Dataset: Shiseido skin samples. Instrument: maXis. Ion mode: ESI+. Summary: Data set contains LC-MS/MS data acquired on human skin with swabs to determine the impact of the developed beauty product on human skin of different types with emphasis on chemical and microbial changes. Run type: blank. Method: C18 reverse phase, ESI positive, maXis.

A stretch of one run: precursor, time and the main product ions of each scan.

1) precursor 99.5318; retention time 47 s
(88.0221 63)
(90.5280 53)
(99.5330 100)

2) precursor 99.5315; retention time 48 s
(79.0176 34)
(80.9923 29)
(88.0252 100)
(97.0292 40)

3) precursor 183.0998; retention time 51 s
(106.9629 2)
(112.9540 2)
(130.9768 2)
(133.9791 7)
(141.9618 4)
(142.9943 2)
(153.0630 2)
(159.9700 21)
(160.9717 3)
(163.9583 4)
(166.9896 4)
(172.9663 8)
(177.9789 3)
(183.0992 100)

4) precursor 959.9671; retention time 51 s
(566.2579 11)
(602.9031 7)
(626.7670 9)
(673.9561 6)
(688.1217 12)
(689.8138 3)
(727.6765 5)
(741.6821 16)
(789.9791 4)
(821.5911 10)
(825.9773 3)
(942.3117 12)
(957.9738 13)
(959.9803 100)

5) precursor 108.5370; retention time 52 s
(90.5289 54)
(90.9471 17)
(97.0268 27)
(98.5130 100)

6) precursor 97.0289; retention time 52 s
(88.0198 100)

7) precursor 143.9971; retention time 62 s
(84.9600 100)
(97.0247 11)
(102.9715 66)
(106.9468 24)
(106.9982 14)
(107.0878 11)
(115.0070 18)
(120.0279 15)
(120.9812 15)
(123.0134 13)
(125.9731 18)
(133.9841 61)
(139.0003 16)
(143.9954 44)

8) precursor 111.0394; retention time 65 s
(89.5037 20)
(90.5256 67)
(96.5156 12)
(97.0298 28)
(98.5115 19)
(99.5304 100)
(108.5304 27)
(108.6795 10)

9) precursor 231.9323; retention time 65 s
(105.0309 48)
(152.0484 38)
(189.0354 79)
(192.0222 100)
(194.2306 42)
(210.0717 96)
(219.0405 52)
(222.9936 69)

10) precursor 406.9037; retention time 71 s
(183.0937 22)
(196.9163 19)
(314.8606 35)
(318.8819 21)
(319.9185 19)
(321.8851 20)
(338.2197 20)
(350.8160 22)
(368.8847 24)
(377.2020 25)
(380.2015 24)
(382.2059 31)
(388.8916 100)
(390.3602 24)

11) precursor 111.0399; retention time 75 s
(79.0196 52)
(88.0243 49)
(91.0228 17)
(96.0110 25)
(97.0295 100)
(99.0130 31)
(100.9985 13)

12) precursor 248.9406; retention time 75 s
(137.1245 45)
(176.8983 74)
(182.9319 68)
(192.0692 63)
(192.8909 47)
(194.9117 52)
(208.9402 52)
(214.9239 77)
(230.9326 58)
(239.9359 80)
(240.0607 44)
(240.9370 42)
(247.1268 46)
(248.9435 100)

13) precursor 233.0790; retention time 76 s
(91.0535 14)
(189.0435 7)
(190.9361 10)
(198.9291 25)
(200.9515 14)
(202.9477 10)
(203.0353 8)
(205.0400 6)
(209.9395 12)
(214.9285 9)
(216.9376 12)
(225.0460 12)
(227.9636 8)
(233.0795 100)

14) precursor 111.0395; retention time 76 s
(79.0175 99)
(87.0075 100)
(88.0211 80)
(92.9849 66)

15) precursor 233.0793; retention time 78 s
(117.0923 2)
(153.9719 13)
(173.0116 11)
(180.9192 7)
(193.0457 8)
(196.9180 11)
(203.0457 12)
(212.9199 10)
(213.9248 14)
(216.9422 12)
(223.9230 16)
(233.0815 100)

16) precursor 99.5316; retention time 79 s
(79.0135 35)
(80.9951 23)
(88.0234 100)
(89.0712 43)
(90.9472 43)
(97.0290 30)

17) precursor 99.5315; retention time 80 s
(77.9986 18)
(79.0197 18)
(80.9932 14)
(87.9221 4)
(88.0238 100)
(97.0286 75)

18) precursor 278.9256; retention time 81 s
(157.9308 44)
(183.8974 49)
(194.9080 74)
(207.0538 57)
(211.9559 47)
(216.9636 38)
(217.8826 37)
(224.8929 41)
(239.9443 47)
(249.0645 40)
(261.9235 38)
(268.9106 46)
(269.9122 100)
(276.9170 40)

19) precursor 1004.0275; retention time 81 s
(179.0556 9)
(183.0992 10)
(586.8011 7)
(677.9758 7)
(766.6752 7)
(789.9859 11)
(825.7097 7)
(873.0363 7)
(923.0208 4)
(942.8695 5)
(943.9940 100)
(945.0164 15)
(945.9700 6)
(999.5474 7)

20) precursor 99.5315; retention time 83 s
(83.0486 19)
(88.0226 100)
(96.0094 47)
(97.0018 34)
(97.0294 39)

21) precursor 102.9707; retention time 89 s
(84.9597 100)
(88.0221 17)
(97.0303 14)
(102.9685 9)

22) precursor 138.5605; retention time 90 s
(84.9596 49)
(102.9701 100)
(115.9889 4)
(118.0489 7)
(120.9814 62)
(124.0534 6)
(127.0125 4)
(134.9410 3)
(136.9397 2)

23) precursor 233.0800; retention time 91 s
(84.9689 15)
(161.9567 15)
(183.0124 11)
(183.1582 7)
(188.9692 11)
(192.0409 3)
(198.9344 17)
(203.0538 20)
(205.0134 6)
(213.9189 10)
(214.9337 9)
(215.1056 10)
(215.9335 12)
(233.0799 100)

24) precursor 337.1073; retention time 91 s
(179.0737 15)
(243.8715 22)
(265.1506 12)
(288.8879 13)
(290.8909 14)
(292.8989 16)
(297.8996 32)
(308.8961 15)
(315.9016 18)
(319.2890 17)
(320.3783 15)
(327.0741 13)
(328.9070 16)
(337.1051 100)

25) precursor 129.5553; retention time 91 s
(83.0832 69)
(84.9594 100)
(101.0459 70)

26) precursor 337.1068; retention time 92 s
(213.8779 11)
(225.8493 8)
(243.8646 17)
(260.9119 8)
(298.8931 14)
(299.9081 10)
(299.9989 9)
(300.8627 8)
(306.9076 8)
(308.9077 10)
(309.9020 11)
(310.9170 9)
(326.9446 8)
(337.1033 100)

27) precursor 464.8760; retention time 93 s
(314.8505 30)
(321.8791 21)
(334.8828 22)
(350.8757 53)
(351.8777 32)
(368.8972 52)
(370.8835 40)
(374.8233 71)
(392.8321 59)
(399.8278 24)
(428.8487 60)
(446.8649 70)
(448.8528 34)
(464.8740 100)

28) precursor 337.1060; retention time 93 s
(183.0989 16)
(184.9706 12)
(195.9175 12)
(218.8754 14)
(226.8553 17)
(249.9029 13)
(279.8840 14)
(281.0028 13)
(301.0140 13)
(306.9071 14)
(307.9042 13)
(326.9142 21)
(329.8869 14)
(337.1060 100)

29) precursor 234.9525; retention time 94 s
(144.9694 4)
(173.0447 3)
(176.0645 3)
(180.9177 4)
(191.9428 1)
(193.0321 3)
(198.9285 8)
(207.0558 4)
(216.9390 10)
(223.0314 2)
(225.0632 7)
(234.9517 100)

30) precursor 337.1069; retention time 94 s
(225.0036 9)
(235.8628 11)
(264.8380 8)
(267.8391 12)
(271.8892 10)
(279.8871 9)
(298.8777 10)
(302.8846 8)
(308.9046 8)
(311.8759 9)
(317.9377 9)
(330.9387 8)
(335.1766 14)
(337.1054 100)

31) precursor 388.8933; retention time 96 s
(274.8954 15)
(283.8253 18)
(292.9029 17)
(310.9172 20)
(316.8488 30)
(319.8706 14)
(334.8682 20)
(342.3737 15)
(352.8793 16)
(361.8500 16)
(368.8814 22)
(370.8839 14)
(371.8802 28)
(388.8928 100)

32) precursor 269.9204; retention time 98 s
(194.9120 14)
(198.9296 54)
(213.9178 14)
(216.9422 18)
(224.8922 14)
(234.9543 87)
(235.9477 12)
(239.9398 16)
(251.1217 13)
(251.9041 12)
(252.9587 100)
(253.0579 14)
(253.1069 12)
(269.9197 13)

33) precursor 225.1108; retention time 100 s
(93.0686 10)
(111.9871 12)
(141.9629 6)
(152.8701 2)
(159.9718 6)
(164.9649 17)
(166.9993 9)
(167.9275 12)
(172.9661 9)
(184.9680 28)
(188.9165 5)
(211.9203 8)
(225.1101 100)

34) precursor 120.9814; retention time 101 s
(84.9607 100)
(88.0252 10)
(88.9938 8)
(99.9855 2)
(102.0143 9)
(102.9696 30)
(103.0199 10)
(120.9811 30)

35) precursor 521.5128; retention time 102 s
(181.0645 48)
(205.9183 48)
(323.3360 56)
(350.4086 62)
(376.7959 63)
(378.8637 57)
(389.8781 59)
(398.8452 64)
(433.4842 49)
(454.9451 49)
(455.8333 48)
(462.1411 57)
(498.4893 82)
(507.5182 100)

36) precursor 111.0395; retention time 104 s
(74.9325 19)
(79.0172 26)
(87.0032 16)
(88.0224 33)
(91.0282 25)
(91.0877 9)
(96.0132 56)
(97.0299 100)
(99.0119 43)

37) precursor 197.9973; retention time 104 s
(84.9622 26)
(110.0289 8)
(148.9456 42)
(170.9638 30)
(174.9702 100)
(174.9913 22)
(176.1448 10)
(179.0156 12)
(181.0186 9)
(181.0852 16)
(188.9757 20)
(192.9825 7)
(197.9950 60)

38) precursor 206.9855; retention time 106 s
(152.9545 20)
(164.9591 23)
(171.9619 26)
(183.9371 36)
(188.9732 31)
(194.9096 21)
(206.9826 100)

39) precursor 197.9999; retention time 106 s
(84.9634 23)
(111.0806 25)
(131.1094 6)
(137.0599 9)
(138.9648 18)
(152.9653 29)
(167.0393 22)
(174.9815 100)
(179.9840 26)
(182.0106 30)
(184.9572 30)
(192.9865 26)
(195.9125 7)
(198.0016 75)

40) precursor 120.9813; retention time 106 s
(84.9605 100)
(88.0237 5)
(102.9706 43)
(102.9937 3)
(120.9813 31)

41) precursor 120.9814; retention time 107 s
(84.9593 100)
(102.9701 34)
(120.9808 39)

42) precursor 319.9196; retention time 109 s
(181.0875 35)
(198.0698 32)
(215.0267 40)
(230.9299 72)
(232.9282 31)
(233.9336 33)
(237.0350 43)
(243.9047 33)
(244.0329 32)
(269.9182 100)
(272.9114 37)
(282.9039 37)
(297.8959 35)
(298.0365 43)

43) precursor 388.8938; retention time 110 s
(217.9476 36)
(272.0796 32)
(290.0443 34)
(300.8584 32)
(320.9543 29)
(321.8457 32)
(334.8579 28)
(349.0366 30)
(352.8836 31)
(358.8951 32)
(359.3861 29)
(370.8792 52)
(371.8840 64)
(388.8885 100)

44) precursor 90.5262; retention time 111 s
(79.0166 88)
(81.0166 25)
(88.0231 100)

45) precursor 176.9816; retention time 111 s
(97.9893 14)
(101.0568 15)
(125.9689 18)
(128.9512 19)
(140.0014 16)
(140.9679 15)
(158.9703 43)
(159.1003 22)
(159.9730 13)
(165.0281 4)
(165.0481 3)
(165.0878 13)
(168.0306 26)
(176.9806 100)

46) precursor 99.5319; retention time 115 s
(78.9984 22)
(79.0212 48)
(80.9910 18)
(87.0032 41)
(88.0227 100)
(96.0077 7)
(97.0297 19)

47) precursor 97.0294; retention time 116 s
(78.9971 100)

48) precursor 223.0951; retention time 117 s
(139.0374 4)
(160.9871 5)
(183.0361 8)
(184.9949 1)
(185.0833 5)
(198.9619 7)
(203.0265 5)
(223.0947 100)

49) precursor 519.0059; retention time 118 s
(95.0080 19)
(316.9225 16)
(321.9336 25)
(325.9398 15)
(362.8157 14)
(385.8064 17)
(408.1882 15)
(454.9328 21)
(475.3848 15)
(480.7928 17)
(498.5031 22)
(500.4737 15)
(507.5020 100)
(508.1516 14)

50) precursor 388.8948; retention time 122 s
(215.1893 42)
(246.8681 52)
(275.0849 41)
(308.9042 45)
(318.8425 57)
(334.8656 87)
(336.9126 39)
(340.0611 40)
(352.8798 100)
(357.8680 42)
(359.2499 39)
(368.8823 52)
(371.8776 40)
(373.8876 61)

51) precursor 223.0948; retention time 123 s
(139.0415 8)
(152.9443 7)
(160.0404 9)
(174.0025 10)
(177.9797 13)
(182.9139 9)
(184.0113 8)
(184.9325 10)
(192.0345 7)
(193.9493 8)
(204.0356 8)
(213.9155 7)
(214.0989 7)
(223.0935 100)

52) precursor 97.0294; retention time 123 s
(78.9977 71)
(87.0024 100)

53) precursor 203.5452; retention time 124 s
(134.9723 10)
(139.0296 10)
(160.9892 15)
(165.0157 16)
(166.9477 9)
(173.0757 10)
(179.0036 8)
(183.0308 55)
(184.9705 100)
(185.9703 23)
(188.9828 9)
(192.0384 40)
(194.0538 9)
(197.0134 20)

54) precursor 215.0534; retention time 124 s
(150.0347 55)
(151.0386 100)
(151.0823 30)
(157.0229 30)
(174.0230 27)
(174.9736 43)
(179.0033 27)
(184.0279 25)
(185.0495 26)
(192.0380 50)
(196.9240 26)
(197.0166 34)
(204.0394 29)
(209.0305 32)

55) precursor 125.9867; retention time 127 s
(88.9906 56)
(97.0049 80)
(99.0023 60)
(107.0334 78)
(116.9334 56)
(120.9815 28)
(121.0897 27)
(125.9849 100)

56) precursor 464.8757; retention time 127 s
(265.1514 23)
(296.8474 21)
(323.0674 14)
(332.8697 18)
(350.8800 22)
(368.8838 33)
(374.8261 38)
(392.8375 20)
(405.8582 17)
(410.8916 16)
(429.8651 17)
(446.8667 100)
(447.8738 17)
(464.8792 37)

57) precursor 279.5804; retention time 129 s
(185.0784 95)
(191.0243 46)
(202.9599 47)
(205.1364 44)
(242.0992 44)
(243.9890 56)
(248.9507 73)
(254.0090 52)
(259.0652 72)
(260.9103 56)
(268.0718 100)
(271.1337 46)
(277.0744 61)
(277.9327 50)

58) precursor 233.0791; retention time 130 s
(165.8975 16)
(176.8972 12)
(187.0378 12)
(190.9231 17)
(196.9248 14)
(207.0612 14)
(209.9441 10)
(210.0630 15)
(211.0531 24)
(215.0659 18)
(216.9407 29)
(216.9911 18)
(225.0702 20)
(233.0801 100)

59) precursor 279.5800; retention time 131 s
(154.0669 26)
(164.9284 28)
(185.0835 88)
(187.0422 24)
(189.0099 23)
(230.9274 24)
(244.0582 39)
(251.0840 23)
(259.0681 40)
(267.0285 27)
(268.0699 100)
(273.1106 25)
(277.0717 56)
(277.9180 37)

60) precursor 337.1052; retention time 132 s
(196.9207 9)
(205.9908 7)
(229.9854 9)
(257.1386 5)
(278.9131 9)
(290.8889 7)
(301.1389 6)
(305.0531 6)
(312.9134 6)
(316.9124 9)
(320.9478 7)
(334.9434 8)
(335.1761 6)
(337.1017 100)

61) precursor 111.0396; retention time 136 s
(79.0183 100)
(87.0044 30)
(88.0242 65)
(97.0295 31)
(99.0158 37)
(100.0316 66)
(107.0148 6)
(109.0389 39)

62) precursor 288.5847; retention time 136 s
(139.0319 37)
(185.0808 69)
(191.0670 37)
(206.8832 37)
(211.9600 38)
(232.0676 48)
(241.0536 37)
(243.0515 62)
(257.8887 45)
(259.0625 75)
(261.0667 50)
(268.0737 100)
(277.0737 89)
(278.9217 59)

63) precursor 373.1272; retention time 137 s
(139.0315 13)
(180.0727 12)
(185.0821 15)
(227.0699 13)
(229.0418 13)
(231.8813 13)
(240.0224 15)
(269.0336 13)
(301.1148 18)
(343.1675 14)
(353.3920 12)
(356.9064 13)
(371.0936 12)
(373.1263 100)

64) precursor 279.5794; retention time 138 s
(143.0009 12)
(153.0561 23)
(165.0536 13)
(169.0490 12)
(185.0818 67)
(186.0830 15)
(223.0537 33)
(229.0538 13)
(232.0597 15)
(251.0772 13)
(259.0651 39)
(259.1777 13)
(268.0720 100)
(277.0745 45)

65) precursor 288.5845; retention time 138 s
(136.9897 12)
(165.0549 10)
(185.0800 17)
(185.1042 10)
(186.0845 13)
(221.0739 10)
(223.0522 11)
(232.9155 10)
(244.0727 10)
(248.8853 14)
(259.0639 16)
(262.9285 13)
(268.0703 100)
(277.0761 30)

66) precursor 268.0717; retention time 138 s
(162.0715 16)
(177.0020 14)
(185.0823 25)
(189.0346 15)
(194.9987 16)
(211.0455 18)
(225.1059 14)
(241.0889 14)
(248.9418 18)
(249.1123 100)
(258.0364 15)
(259.0597 15)
(260.1138 17)
(261.0264 25)

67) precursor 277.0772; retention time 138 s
(143.0789 15)
(153.0531 16)
(167.1604 16)
(169.0486 35)
(172.0396 14)
(185.0834 61)
(186.0802 25)
(201.8868 17)
(231.0256 14)
(234.9502 30)
(248.9388 16)
(266.9508 35)
(268.0676 100)
(277.0769 80)

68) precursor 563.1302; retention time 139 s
(262.0158 12)
(262.9137 11)
(286.0344 13)
(324.8060 14)
(325.0749 12)
(369.0874 14)
(385.0758 15)
(403.0775 15)
(421.0496 12)
(427.0883 18)
(517.1274 26)
(535.1375 16)
(561.1865 18)
(563.1260 100)

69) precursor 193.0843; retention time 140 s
(105.0347 26)
(119.0030 18)
(135.0428 16)
(138.9613 18)
(156.9653 23)
(157.0368 23)
(158.9724 48)
(163.0326 47)
(174.9762 100)
(175.9769 21)
(176.9836 57)
(177.0410 20)
(181.0964 22)
(193.0818 51)

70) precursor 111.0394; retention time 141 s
(79.0205 38)
(87.0020 49)
(88.0242 100)
(90.0103 32)
(93.0697 31)
(100.0324 32)

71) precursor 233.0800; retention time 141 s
(136.9495 8)
(163.0442 7)
(170.9287 6)
(171.1154 6)
(177.0071 8)
(187.0617 9)
(190.1273 5)
(193.9452 6)
(198.9293 17)
(215.0397 6)
(216.9405 10)
(222.0829 15)
(231.0880 10)
(233.0784 100)

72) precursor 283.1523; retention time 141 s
(148.9210 7)
(158.0457 6)
(176.0813 5)
(183.0827 6)
(212.0696 6)
(225.1118 7)
(230.9289 6)
(248.0143 6)
(248.9429 7)
(265.1427 9)
(268.0967 6)
(269.9205 15)
(281.1345 18)
(283.1505 100)

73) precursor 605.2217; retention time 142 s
(254.9065 7)
(315.0624 7)
(332.8674 6)
(360.0415 5)
(411.0789 6)
(433.1577 6)
(447.8695 7)
(458.8182 5)
(460.7805 5)
(465.8514 5)
(488.9457 6)
(507.1472 5)
(584.7582 5)
(605.2233 100)

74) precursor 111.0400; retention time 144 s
(88.0242 100)
(91.0262 25)
(92.9502 17)
(93.0417 8)
(96.0094 22)
(97.0276 31)
(99.0118 31)
(100.0308 21)
(105.0134 26)

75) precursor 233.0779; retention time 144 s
(100.0826 17)
(127.0012 18)
(143.0502 19)
(152.0387 26)
(177.9086 20)
(180.9321 15)
(198.0075 18)
(198.9332 18)
(202.9580 26)
(204.9303 21)
(216.9457 19)
(222.0914 17)
(226.9653 15)
(233.0768 100)

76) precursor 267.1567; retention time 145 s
(119.0453 21)
(149.0546 21)
(171.1133 20)
(194.9115 25)
(195.0231 20)
(203.9733 19)
(230.0943 20)
(231.1007 25)
(232.9322 19)
(237.1104 24)
(249.1116 100)
(250.1138 24)
(250.9429 19)
(265.1487 29)

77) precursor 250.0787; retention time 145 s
(97.0270 10)
(107.0511 22)
(115.0412 30)
(143.0061 9)
(158.9328 11)
(182.9982 11)
(184.0536 21)
(193.0647 40)
(202.0691 12)
(214.9162 11)
(219.0166 11)
(221.9258 10)
(237.0323 20)
(250.0763 100)

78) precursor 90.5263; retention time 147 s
(88.0231 100)

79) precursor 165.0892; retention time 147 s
(84.9590 33)
(103.0490 13)
(106.0288 23)
(106.9644 16)
(115.9674 40)
(119.0002 10)
(125.9858 9)
(131.9765 17)
(134.0449 17)
(138.9864 19)
(150.9923 19)
(162.0109 13)
(165.0905 100)

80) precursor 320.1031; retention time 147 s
(167.0739 71)
(170.0781 32)
(193.0559 32)
(230.0688 31)
(232.9319 70)
(233.8993 36)
(249.1149 54)
(250.0804 49)
(274.0299 33)
(276.0843 37)
(297.9039 54)
(301.0504 42)
(312.1165 43)
(320.1020 100)

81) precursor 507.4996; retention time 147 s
(233.0973 26)
(284.0912 25)
(291.8652 25)
(311.9760 26)
(339.0670 37)
(349.8990 25)
(397.2905 39)
(405.0670 25)
(430.9921 27)
(444.2764 39)
(499.0523 32)
(499.2359 26)
(505.2502 30)
(507.4973 100)

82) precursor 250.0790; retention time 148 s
(97.0293 25)
(107.0507 23)
(158.9958 8)
(184.0590 24)
(185.0392 9)
(193.0623 28)
(201.0089 7)
(214.9172 6)
(219.0165 8)
(221.0525 8)
(230.9297 13)
(234.9502 7)
(237.0276 7)
(250.0782 100)

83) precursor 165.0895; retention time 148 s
(102.9705 13)
(106.9503 4)
(117.9693 14)
(124.9749 11)
(129.9771 12)
(133.9802 14)
(162.0074 11)
(165.0869 100)

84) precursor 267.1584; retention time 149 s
(123.0828 6)
(181.0826 6)
(185.9077 6)
(189.0906 10)
(193.0132 7)
(194.9076 8)
(197.9023 7)
(204.0823 7)
(219.0997 6)
(245.0700 12)
(249.1098 52)
(250.9321 11)
(265.0979 6)
(267.1552 100)

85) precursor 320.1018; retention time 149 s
(155.0506 37)
(167.0714 40)
(177.0558 35)
(179.0710 32)
(186.0263 36)
(219.0538 43)
(223.9303 32)
(232.9313 65)
(242.9374 49)
(250.0766 56)
(272.8846 48)
(281.0815 40)
(292.9037 47)
(320.1043 100)

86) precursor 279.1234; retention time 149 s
(193.0854 41)
(193.9540 34)
(202.9524 52)
(207.1213 34)
(232.0731 44)
(233.8893 39)
(237.1157 41)
(247.0316 35)
(251.9096 47)
(258.0531 43)
(271.9230 35)
(275.0701 34)
(276.0920 43)
(279.1209 100)

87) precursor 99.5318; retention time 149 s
(79.0186 36)
(88.0237 83)
(97.0280 100)

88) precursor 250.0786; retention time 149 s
(97.0297 14)
(98.9745 11)
(107.0526 15)
(115.0370 29)
(193.0608 45)
(198.2439 9)
(202.0634 10)
(202.9555 9)
(204.9298 8)
(214.9230 16)
(234.9551 9)
(237.0259 13)
(241.0716 13)
(250.0799 100)

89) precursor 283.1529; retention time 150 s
(125.0998 3)
(155.0243 2)
(172.0457 3)
(193.0536 3)
(214.0419 2)
(242.0820 3)
(244.0813 2)
(255.8857 2)
(260.8936 3)
(265.1431 16)
(266.1454 5)
(273.0241 2)
(281.1398 3)
(283.1529 100)

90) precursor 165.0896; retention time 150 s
(107.0460 7)
(115.9685 9)
(121.9649 5)
(130.9930 7)
(132.0651 13)
(133.9811 8)
(144.0664 1)
(146.9499 1)
(148.9721 11)
(151.9897 12)
(165.0889 100)

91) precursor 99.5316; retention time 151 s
(79.0187 34)
(79.1003 9)
(80.9935 53)
(88.0242 100)
(88.0984 11)
(97.0272 58)
